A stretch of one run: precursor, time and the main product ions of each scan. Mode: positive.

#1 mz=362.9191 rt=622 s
344.310, 15; 263.194, 21; 232.058, 21;
226.981, 25; 179.151, 19; 158.965, 100;
158.021, 20; 135.081, 22; 123.081, 20;
90.973, 21

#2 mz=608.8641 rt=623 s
543.358, 9; 336.926, 26; 270.977, 17;
268.941, 11; 266.992, 11; 263.246, 13;
239.130, 9; 226.950, 17; 201.052, 11;
200.953, 100

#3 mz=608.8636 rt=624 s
409.172, 10; 395.318, 11; 379.909, 11;
336.923, 22; 268.936, 15; 226.955, 27;
201.954, 11; 200.952, 100; 158.966, 20;
129.983, 15

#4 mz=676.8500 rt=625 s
544.376, 12; 404.909, 15; 393.315, 12;
336.926, 29; 321.833, 13; 268.966, 12;
226.949, 34; 211.089, 13; 200.953, 100;
157.121, 12

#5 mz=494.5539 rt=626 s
494.560, 100; 492.539, 7; 455.312, 7;
382.300, 8; 370.915, 7; 318.788, 6;
226.951, 7; 218.918, 7; 216.925, 6;
211.083, 7

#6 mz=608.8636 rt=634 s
447.910, 12; 446.904, 11; 408.911, 11;
336.932, 11; 321.171, 11; 243.947, 12;
230.929, 14; 226.958, 16; 200.956, 100;
135.006, 12

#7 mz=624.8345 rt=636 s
493.327, 20; 381.298, 18; 352.895, 19;
294.943, 18; 226.955, 100; 218.033, 21;
200.955, 38; 174.944, 19; 158.963, 35;
134.999, 29

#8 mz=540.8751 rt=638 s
539.266, 12; 475.815, 11; 420.119, 11;
387.755, 12; 265.956, 11; 235.140, 12;
226.953, 23; 200.954, 100; 197.972, 30;
135.060, 14

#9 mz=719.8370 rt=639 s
648.562, 19; 430.910, 21; 381.141, 16;
379.920, 22; 378.921, 27; 242.922, 39;
226.953, 100; 226.871, 16; 166.172, 21;
132.987, 18

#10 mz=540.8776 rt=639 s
539.316, 15; 268.957, 17; 265.961, 15;
226.954, 23; 224.017, 17; 200.951, 100;
197.983, 16; 197.088, 17; 135.006, 27;
129.988, 15

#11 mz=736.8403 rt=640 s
719.861, 16; 639.637, 17; 529.462, 17;
430.914, 26; 404.905, 20; 382.292, 22;
379.915, 16; 362.926, 50; 226.953, 100;
158.969, 27

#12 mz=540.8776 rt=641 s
539.340, 24; 502.492, 30; 351.237, 12;
226.956, 22; 202.962, 11; 200.954, 100;
139.073, 14; 135.003, 31; 123.045, 10;
109.103, 11

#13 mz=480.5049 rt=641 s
478.532, 70; 435.265, 64; 413.268, 71;
391.156, 70; 356.143, 58; 235.130, 100;
216.914, 72; 200.959, 61; 177.085, 60;
171.059, 57

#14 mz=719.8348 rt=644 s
494.569, 24; 430.916, 28; 391.909, 18;
379.917, 26; 243.945, 21; 226.954, 100;
221.117, 17; 200.952, 17; 174.962, 20;
158.965, 25

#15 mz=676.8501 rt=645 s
601.557, 11; 573.541, 14; 409.258, 12;
406.939, 11; 404.914, 17; 371.187, 11;
336.929, 38; 265.967, 14; 226.954, 35;
200.953, 100

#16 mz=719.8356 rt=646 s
643.338, 15; 616.803, 16; 602.182, 15;
581.466, 18; 547.501, 16; 494.565, 24;
430.921, 17; 242.926, 19; 226.951, 100;
200.951, 17

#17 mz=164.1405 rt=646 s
162.133, 10; 150.126, 12; 149.120, 26;
148.112, 17; 136.108, 14; 135.104, 100;
134.096, 60; 121.089, 14; 120.082, 21;
108.081, 9

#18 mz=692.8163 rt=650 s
636.456, 12; 362.924, 24; 354.904, 19;
352.895, 22; 336.931, 13; 303.046, 12;
226.953, 100; 216.919, 12; 200.954, 19;
158.964, 29

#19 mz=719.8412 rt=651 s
514.902, 16; 494.542, 17; 451.148, 20;
376.977, 16; 362.930, 34; 311.931, 22;
307.190, 16; 243.942, 37; 227.957, 24;
226.953, 100

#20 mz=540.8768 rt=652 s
537.529, 12; 403.332, 13; 331.223, 12;
268.942, 12; 261.137, 13; 226.955, 20;
200.954, 100; 158.968, 21; 135.005, 19;
129.991, 14

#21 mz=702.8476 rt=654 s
462.877, 6; 430.916, 20; 364.945, 7;
363.069, 7; 362.927, 24; 336.203, 6;
294.938, 23; 227.959, 7; 226.953, 100;
158.966, 12

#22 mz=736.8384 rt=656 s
733.543, 21; 646.801, 20; 489.418, 19;
462.883, 28; 430.915, 54; 362.922, 35;
336.927, 28; 244.159, 21; 226.951, 100;
226.073, 21

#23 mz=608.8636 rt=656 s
607.360, 10; 488.851, 9; 341.057, 8;
317.168, 11; 270.968, 10; 265.962, 12;
226.951, 19; 200.952, 100; 158.960, 8;
129.988, 8

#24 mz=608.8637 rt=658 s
472.902, 50; 430.909, 34; 404.915, 100;
339.964, 23; 336.929, 62; 277.139, 21;
265.963, 31; 226.952, 37; 200.955, 85;
138.913, 26

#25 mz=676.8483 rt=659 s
540.897, 30; 472.902, 46; 447.906, 37;
430.914, 24; 406.951, 21; 404.911, 63;
336.925, 100; 243.940, 25; 226.954, 55;
200.953, 39

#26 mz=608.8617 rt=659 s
378.927, 13; 321.871, 12; 273.174, 14;
268.947, 12; 265.960, 21; 228.958, 12;
226.951, 30; 200.952, 100; 158.964, 19;
135.003, 16

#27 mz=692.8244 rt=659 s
690.521, 18; 556.966, 19; 488.881, 39;
430.918, 20; 421.903, 23; 404.928, 21;
362.928, 36; 352.902, 18; 226.951, 100;
158.962, 18

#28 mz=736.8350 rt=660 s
566.889, 30; 531.877, 27; 494.570, 26;
464.899, 26; 430.911, 32; 401.267, 43;
383.308, 29; 362.926, 39; 294.946, 30;
226.952, 100

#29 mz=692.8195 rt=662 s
362.915, 53; 336.926, 41; 311.297, 21;
298.919, 22; 286.911, 19; 243.939, 21;
226.949, 100; 216.922, 29; 200.951, 43;
124.051, 23

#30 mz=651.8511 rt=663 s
587.361, 17; 352.829, 17; 311.936, 16;
311.290, 18; 244.959, 20; 243.942, 30;
226.952, 100; 203.029, 18; 200.954, 23;
106.966, 21

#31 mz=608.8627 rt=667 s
583.879, 18; 519.280, 18; 504.440, 17;
336.927, 28; 243.020, 21; 226.954, 33;
201.960, 16; 200.952, 100; 197.079, 15;
158.962, 29

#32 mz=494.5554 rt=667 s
492.546, 40; 357.145, 48; 271.324, 41;
243.293, 38; 226.963, 44; 226.220, 38;
205.047, 37; 158.965, 100; 128.145, 37;
124.044, 37

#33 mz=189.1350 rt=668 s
174.128, 34; 173.102, 24; 160.109, 17;
149.121, 100; 144.078, 18; 134.097, 83;
133.078, 21; 116.060, 26; 107.074, 17;
106.066, 22

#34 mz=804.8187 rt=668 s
802.518, 16; 770.850, 17; 666.849, 28;
599.183, 16; 379.912, 16; 362.926, 33;
337.932, 20; 242.936, 21; 226.952, 100;
158.962, 18

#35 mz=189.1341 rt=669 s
174.126, 25; 171.098, 14; 150.133, 21;
149.121, 100; 148.127, 13; 148.110, 15;
145.088, 15; 135.102, 38; 134.097, 62;
115.053, 13

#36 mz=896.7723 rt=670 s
566.882, 16; 559.185, 15; 556.862, 21;
498.894, 17; 420.885, 16; 419.964, 15;
354.894, 15; 311.301, 15; 228.962, 17;
226.951, 100

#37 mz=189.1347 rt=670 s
174.125, 11; 160.113, 11; 159.093, 15;
150.127, 16; 149.119, 45; 146.092, 11;
135.104, 14; 134.097, 100; 120.083, 17;
117.058, 14

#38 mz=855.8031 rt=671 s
791.651, 18; 501.947, 19; 448.940, 20;
447.912, 68; 446.902, 19; 430.916, 55;
404.922, 39; 310.930, 28; 226.954, 100;
158.965, 20

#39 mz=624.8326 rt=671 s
622.615, 9; 621.866, 9; 336.936, 10;
300.909, 9; 293.239, 9; 261.082, 10;
226.952, 100; 218.918, 13; 216.926, 9;
123.036, 10

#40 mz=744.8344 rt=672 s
608.879, 24; 540.890, 35; 474.938, 23;
472.910, 100; 469.921, 23; 430.906, 36;
404.918, 51; 336.928, 31; 294.934, 28;
226.953, 31

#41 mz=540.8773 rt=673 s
444.775, 17; 383.266, 11; 276.936, 11;
226.953, 20; 201.958, 11; 200.953, 100;
197.967, 19; 169.165, 12; 158.962, 17;
115.116, 11

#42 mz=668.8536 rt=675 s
430.913, 100; 362.925, 25; 336.948, 21;
294.940, 31; 285.928, 19; 270.969, 37;
249.166, 22; 227.954, 20; 226.951, 54;
200.950, 22

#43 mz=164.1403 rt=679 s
164.144, 10; 150.123, 15; 149.120, 19;
148.110, 29; 136.106, 24; 135.105, 100;
134.096, 59; 122.062, 8; 120.080, 11;
106.070, 8

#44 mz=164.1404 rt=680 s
164.143, 30; 149.119, 23; 148.111, 20;
146.096, 6; 136.109, 10; 135.104, 100;
134.096, 72; 121.087, 21; 120.081, 28;
107.070, 9

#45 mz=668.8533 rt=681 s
634.863, 11; 474.927, 13; 469.918, 11;
430.911, 27; 394.885, 15; 320.244, 14;
311.198, 13; 268.929, 11; 226.952, 100;
158.963, 11

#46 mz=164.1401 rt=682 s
164.141, 17; 150.126, 7; 149.120, 29;
148.114, 32; 136.108, 24; 135.104, 100;
134.096, 75; 132.077, 7; 121.086, 23;
120.080, 24

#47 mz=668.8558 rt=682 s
526.826, 18; 498.899, 18; 465.958, 21;
320.967, 22; 313.178, 21; 294.951, 20;
294.927, 19; 226.952, 100; 200.960, 18;
158.964, 56

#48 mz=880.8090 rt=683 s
678.895, 20; 676.870, 30; 610.895, 23;
472.906, 25; 469.920, 26; 430.917, 52;
362.930, 22; 265.963, 19; 226.951, 100;
216.927, 20

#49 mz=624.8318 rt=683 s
504.408, 20; 381.295, 21; 362.927, 25;
352.897, 19; 263.145, 19; 239.967, 19;
226.951, 100; 218.920, 19; 216.924, 60;
158.966, 43

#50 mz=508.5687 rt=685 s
506.550, 70; 491.318, 61; 332.184, 71;
323.840, 60; 323.257, 54; 321.171, 57;
279.145, 60; 226.954, 100; 216.916, 73;
158.960, 66

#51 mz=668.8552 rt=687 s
634.853, 22; 430.918, 43; 394.878, 21;
393.963, 14; 363.933, 15; 362.923, 52;
327.047, 15; 283.274, 14; 226.951, 100;
158.966, 23

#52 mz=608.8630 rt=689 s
605.895, 11; 271.973, 12; 270.978, 15;
267.971, 14; 226.953, 31; 200.951, 100;
158.967, 23; 135.002, 19; 132.984, 11;
129.991, 16

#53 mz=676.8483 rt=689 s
540.876, 41; 472.895, 46; 404.904, 50;
401.929, 30; 336.925, 100; 245.124, 21;
242.936, 24; 226.948, 24; 200.954, 52;
158.962, 22

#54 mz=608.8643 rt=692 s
466.318, 12; 336.929, 31; 332.887, 11;
270.972, 18; 265.964, 18; 226.952, 22;
201.957, 12; 200.954, 100; 158.966, 11;
135.004, 25

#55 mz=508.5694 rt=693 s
465.258, 54; 403.834, 48; 371.165, 100;
304.160, 56; 303.203, 53; 261.143, 55;
239.975, 54; 235.053, 46; 158.964, 85;
119.006, 46

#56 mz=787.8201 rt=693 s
515.752, 21; 447.890, 41; 430.923, 22;
379.926, 23; 378.912, 20; 375.938, 26;
352.910, 21; 243.945, 23; 226.953, 100;
158.966, 19

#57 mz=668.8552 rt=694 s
665.567, 17; 566.897, 13; 430.916, 27;
362.927, 35; 336.926, 15; 294.942, 17;
227.961, 12; 226.954, 100; 200.957, 13;
158.967, 11

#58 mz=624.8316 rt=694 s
511.445, 19; 348.312, 18; 341.376, 20;
226.952, 100; 218.923, 18; 217.930, 19;
216.929, 58; 197.970, 21; 158.966, 33;
140.959, 19

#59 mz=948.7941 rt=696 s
947.204, 25; 946.779, 25; 812.852, 20;
676.866, 42; 608.878, 26; 447.916, 27;
430.927, 27; 294.939, 33; 227.949, 20;
226.953, 100

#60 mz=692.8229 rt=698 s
422.879, 17; 420.897, 16; 404.916, 19;
362.925, 21; 352.898, 16; 271.020, 15;
226.953, 100; 216.927, 22; 200.956, 22;
158.967, 35

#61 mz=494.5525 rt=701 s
410.297, 60; 363.171, 58; 357.144, 56;
333.176, 64; 272.835, 58; 226.958, 61;
216.937, 70; 202.959, 66; 158.965, 100;
128.150, 58

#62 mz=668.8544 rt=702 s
634.869, 21; 566.883, 26; 430.921, 46;
396.880, 26; 362.926, 52; 294.940, 26;
249.162, 19; 226.955, 100; 162.795, 19;
158.960, 30

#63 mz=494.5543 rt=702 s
376.844, 69; 369.199, 66; 365.165, 66;
359.143, 62; 336.188, 73; 300.902, 55;
261.113, 72; 253.107, 97; 242.287, 100;
181.085, 64

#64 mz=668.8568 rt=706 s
634.886, 20; 566.881, 24; 498.905, 27;
466.541, 23; 430.919, 63; 396.871, 20;
362.929, 41; 295.154, 22; 226.953, 100;
158.967, 31

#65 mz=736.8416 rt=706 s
566.883, 25; 531.902, 21; 474.943, 22;
446.918, 18; 430.912, 26; 362.963, 20;
362.927, 31; 243.948, 19; 226.955, 100;
158.966, 36

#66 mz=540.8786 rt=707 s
539.345, 15; 516.854, 16; 471.276, 17;
405.919, 15; 365.199, 17; 311.182, 16;
243.024, 17; 226.952, 47; 200.953, 100;
150.127, 16

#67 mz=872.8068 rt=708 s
703.863, 18; 702.860, 27; 668.860, 28;
462.898, 20; 430.914, 25; 406.958, 17;
362.934, 18; 294.934, 19; 265.962, 17;
226.954, 100

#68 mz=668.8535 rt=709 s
498.897, 25; 465.215, 18; 430.915, 40;
404.907, 22; 394.888, 18; 362.926, 20;
294.938, 24; 226.950, 100; 200.953, 26;
158.964, 17

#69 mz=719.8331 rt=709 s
684.443, 21; 430.936, 21; 379.916, 22;
378.900, 26; 362.928, 33; 310.924, 35;
227.958, 20; 226.950, 100; 174.009, 20;
158.963, 38

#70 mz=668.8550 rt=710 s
566.880, 21; 532.870, 18; 498.902, 27;
432.924, 23; 430.906, 43; 362.927, 52;
236.204, 18; 226.950, 100; 160.968, 18;
158.963, 26

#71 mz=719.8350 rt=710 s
537.898, 16; 472.906, 24; 378.912, 15;
320.181, 15; 310.925, 24; 294.946, 17;
243.939, 27; 242.926, 18; 226.950, 100;
158.966, 29

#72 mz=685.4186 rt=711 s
665.255, 32; 621.173, 35; 540.861, 48;
294.939, 32; 265.973, 37; 226.952, 100;
204.064, 38; 200.952, 35; 158.968, 40;
139.041, 33

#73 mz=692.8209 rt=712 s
465.227, 19; 447.899, 22; 352.895, 44;
284.913, 21; 268.971, 18; 227.957, 32;
226.955, 100; 200.954, 20; 162.939, 17;
158.964, 34

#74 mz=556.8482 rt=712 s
336.926, 29; 259.147, 18; 230.932, 19;
226.949, 100; 216.922, 62; 175.034, 17;
160.968, 19; 158.965, 19; 134.999, 18;
113.056, 17

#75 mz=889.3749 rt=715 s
735.758, 12; 685.436, 22; 621.904, 11;
474.964, 11; 336.925, 12; 294.942, 13;
227.952, 11; 226.951, 100; 226.216, 12;
158.967, 46

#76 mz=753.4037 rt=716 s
711.386, 25; 687.446, 18; 686.442, 52;
685.438, 100; 494.837, 9; 430.918, 10;
404.910, 11; 271.125, 10; 226.956, 23;
158.964, 13

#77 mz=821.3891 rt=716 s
687.464, 27; 686.443, 85; 685.433, 100;
683.192, 18; 548.851, 19; 430.913, 50;
422.880, 19; 226.952, 31; 200.960, 21;
136.105, 17

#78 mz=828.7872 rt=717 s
685.436, 26; 488.869, 24; 430.905, 36;
422.898, 33; 420.883, 24; 362.922, 31;
352.895, 29; 226.953, 100; 164.146, 26;
158.963, 32

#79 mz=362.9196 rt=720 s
361.175, 30; 340.104, 26; 315.926, 30;
232.058, 43; 226.952, 65; 209.985, 26;
207.037, 34; 179.146, 39; 159.974, 26;
158.966, 100

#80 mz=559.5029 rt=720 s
557.286, 79; 390.323, 58; 227.954, 58;
226.955, 78; 218.918, 89; 216.923, 63;
200.958, 73; 159.971, 55; 158.967, 100;
129.993, 55

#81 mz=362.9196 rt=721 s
361.167, 14; 232.074, 16; 231.069, 10;
227.948, 12; 226.950, 30; 212.026, 14;
161.131, 13; 158.963, 100; 149.119, 11;
90.991, 13

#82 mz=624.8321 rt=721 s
592.845, 18; 490.865, 19; 336.924, 40;
277.108, 19; 226.952, 100; 223.097, 18;
216.924, 30; 200.950, 32; 158.965, 26;
107.963, 18

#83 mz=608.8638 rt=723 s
472.904, 22; 404.913, 68; 362.928, 18;
337.924, 23; 336.927, 100; 270.980, 40;
265.966, 43; 262.965, 19; 226.953, 72;
200.951, 79

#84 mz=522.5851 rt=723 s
473.369, 92; 452.720, 90; 389.194, 80;
337.930, 79; 336.935, 75; 298.918, 68;
245.029, 72; 239.087, 87; 226.947, 100;
158.968, 87

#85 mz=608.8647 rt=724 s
606.901, 9; 576.383, 10; 404.936, 9;
336.933, 14; 270.977, 8; 266.972, 9;
249.148, 10; 226.954, 20; 216.930, 10;
200.953, 100

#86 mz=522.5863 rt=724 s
520.584, 73; 466.835, 65; 403.168, 59;
309.915, 51; 291.978, 77; 274.154, 57;
261.151, 59; 237.115, 72; 226.951, 100;
135.005, 72

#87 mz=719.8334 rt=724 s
717.535, 13; 540.874, 19; 464.902, 12;
431.927, 12; 362.923, 23; 245.948, 11;
243.945, 29; 242.935, 12; 226.951, 100;
158.962, 19

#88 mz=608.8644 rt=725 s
404.919, 18; 336.928, 47; 269.958, 14;
265.956, 33; 242.929, 12; 226.950, 25;
200.951, 100; 139.074, 12; 132.989, 12;
106.952, 14

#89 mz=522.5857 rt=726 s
520.570, 100; 386.175, 62; 319.265, 62;
312.291, 69; 293.084, 59; 252.976, 55;
243.942, 58; 242.279, 53; 228.952, 58;
226.950, 55

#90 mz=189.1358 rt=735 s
187.134, 12; 159.095, 12; 149.120, 51;
148.113, 12; 142.058, 13; 135.102, 12;
134.098, 100; 132.073, 13; 119.067, 12;
115.058, 14

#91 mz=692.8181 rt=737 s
638.856, 16; 527.882, 16; 498.908, 16;
435.894, 16; 268.968, 21; 226.955, 100;
218.926, 34; 216.923, 61; 200.954, 18;
159.971, 17

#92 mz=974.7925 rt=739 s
770.858, 23; 702.858, 27; 634.875, 30;
566.891, 43; 498.902, 90; 430.915, 100;
362.930, 63; 294.943, 26; 242.927, 20;
226.951, 72

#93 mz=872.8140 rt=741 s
869.683, 27; 838.828, 21; 734.962, 21;
668.826, 22; 566.881, 30; 550.992, 20;
430.916, 20; 362.922, 26; 226.951, 100;
200.955, 20

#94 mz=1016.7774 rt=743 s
744.872, 18; 676.857, 22; 472.899, 21;
469.919, 18; 430.908, 27; 392.900, 17;
338.957, 18; 294.942, 28; 226.949, 100;
151.128, 21

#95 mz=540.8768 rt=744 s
404.919, 21; 336.927, 79; 270.980, 33;
266.982, 12; 249.148, 11; 226.951, 20;
202.955, 12; 201.961, 20; 200.953, 100;
135.003, 23

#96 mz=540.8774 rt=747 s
539.349, 12; 538.577, 12; 488.848, 12;
263.065, 11; 239.959, 11; 226.956, 12;
200.953, 100; 197.969, 11; 158.971, 12;
129.990, 11

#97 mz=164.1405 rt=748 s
164.143, 20; 149.119, 18; 148.111, 25;
147.079, 8; 136.111, 10; 135.103, 100;
134.097, 65; 130.063, 7; 120.081, 41;
106.063, 7

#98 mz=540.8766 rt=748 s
472.360, 15; 449.313, 15; 300.932, 15;
226.948, 41; 212.208, 16; 200.952, 100;
193.118, 14; 181.082, 15; 132.985, 14;
129.990, 18

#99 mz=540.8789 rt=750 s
521.287, 15; 378.901, 17; 331.162, 17;
290.884, 16; 284.286, 17; 226.984, 16;
226.950, 24; 200.954, 100; 135.001, 25;
129.989, 23

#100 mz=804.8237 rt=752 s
770.843, 32; 704.892, 25; 682.839, 17;
566.897, 33; 430.916, 23; 362.923, 20;
294.938, 20; 226.953, 100; 209.057, 21;
158.964, 29

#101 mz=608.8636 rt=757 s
404.920, 27; 362.932, 27; 339.005, 22;
336.929, 100; 270.983, 25; 265.969, 39;
253.108, 19; 226.958, 40; 200.955, 60;
158.964, 27

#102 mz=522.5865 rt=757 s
521.082, 64; 506.870, 49; 479.192, 65;
457.381, 49; 456.288, 49; 315.192, 73;
252.877, 100; 216.929, 51; 200.954, 60;
158.969, 57

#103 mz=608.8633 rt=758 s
396.878, 18; 362.921, 17; 336.930, 17;
336.058, 15; 270.981, 28; 226.954, 50;
201.952, 25; 200.956, 100; 158.965, 31;
129.991, 18

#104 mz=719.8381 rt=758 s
687.500, 13; 442.844, 12; 430.913, 24;
404.940, 15; 379.921, 25; 362.933, 29;
336.923, 13; 265.955, 12; 242.930, 15;
226.954, 100

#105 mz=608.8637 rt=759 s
472.908, 16; 404.968, 20; 404.919, 24;
336.929, 100; 270.981, 42; 268.942, 13;
265.965, 29; 249.150, 14; 226.953, 34;
200.955, 56

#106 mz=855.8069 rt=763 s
515.903, 28; 465.228, 23; 447.917, 23;
430.921, 23; 404.921, 27; 378.910, 28;
362.932, 28; 226.953, 100; 194.188, 26;
158.968, 46

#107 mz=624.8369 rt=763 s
366.910, 17; 285.938, 16; 282.951, 17;
270.979, 18; 226.953, 100; 218.920, 22;
216.923, 63; 200.956, 22; 106.951, 18;
90.978, 20

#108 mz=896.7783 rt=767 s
718.838, 20; 608.890, 20; 558.873, 19;
556.862, 22; 488.870, 19; 422.881, 24;
420.905, 34; 295.021, 19; 229.140, 18;
226.951, 100

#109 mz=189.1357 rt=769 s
174.123, 10; 173.113, 13; 149.119, 37;
148.115, 12; 145.087, 13; 136.105, 13;
135.098, 13; 134.097, 100; 115.054, 13;
93.070, 13

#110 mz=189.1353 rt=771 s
174.135, 16; 171.095, 11; 161.121, 16;
160.110, 19; 149.122, 78; 148.105, 12;
135.102, 18; 134.098, 100; 120.080, 13;
118.056, 13

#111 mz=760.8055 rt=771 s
540.913, 17; 446.896, 19; 431.961, 21;
420.888, 51; 362.927, 34; 336.928, 37;
294.952, 31; 226.951, 100; 200.955, 41;
158.967, 28

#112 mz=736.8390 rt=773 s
702.866, 32; 601.369, 17; 566.880, 22;
498.895, 34; 462.874, 23; 430.912, 29;
362.927, 32; 294.937, 23; 226.952, 100;
158.963, 34

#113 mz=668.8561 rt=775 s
665.425, 21; 634.878, 22; 498.913, 45;
468.041, 19; 466.213, 18; 430.918, 73;
362.928, 33; 294.940, 26; 226.954, 100;
161.023, 18

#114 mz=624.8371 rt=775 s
404.915, 23; 286.917, 18; 277.148, 17;
233.118, 18; 226.953, 100; 216.926, 25;
200.953, 39; 158.963, 48; 135.005, 26;
52.926, 19

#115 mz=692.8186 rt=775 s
690.656, 18; 422.881, 20; 420.874, 17;
354.901, 23; 228.971, 17; 226.952, 100;
216.928, 45; 200.950, 34; 159.976, 17;
158.966, 27

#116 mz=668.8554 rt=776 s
634.873, 13; 566.896, 14; 473.907, 14;
430.920, 50; 362.928, 29; 265.955, 13;
243.946, 14; 237.113, 14; 226.952, 100;
158.965, 15

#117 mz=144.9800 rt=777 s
135.109, 17; 133.962, 29; 131.964, 15;
131.064, 15; 123.965, 61; 121.967, 100;
105.954, 27; 104.961, 15; 104.050, 20;
103.955, 20

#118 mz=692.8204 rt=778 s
420.883, 15; 362.917, 19; 354.896, 15;
352.904, 22; 336.927, 15; 226.951, 100;
218.917, 16; 216.923, 19; 200.957, 15;
129.991, 23

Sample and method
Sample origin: Acropora yongei
MS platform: maXis
Sample: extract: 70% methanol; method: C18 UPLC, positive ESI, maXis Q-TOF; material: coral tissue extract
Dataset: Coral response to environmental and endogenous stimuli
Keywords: coral, bleaching, growth, ontogeny
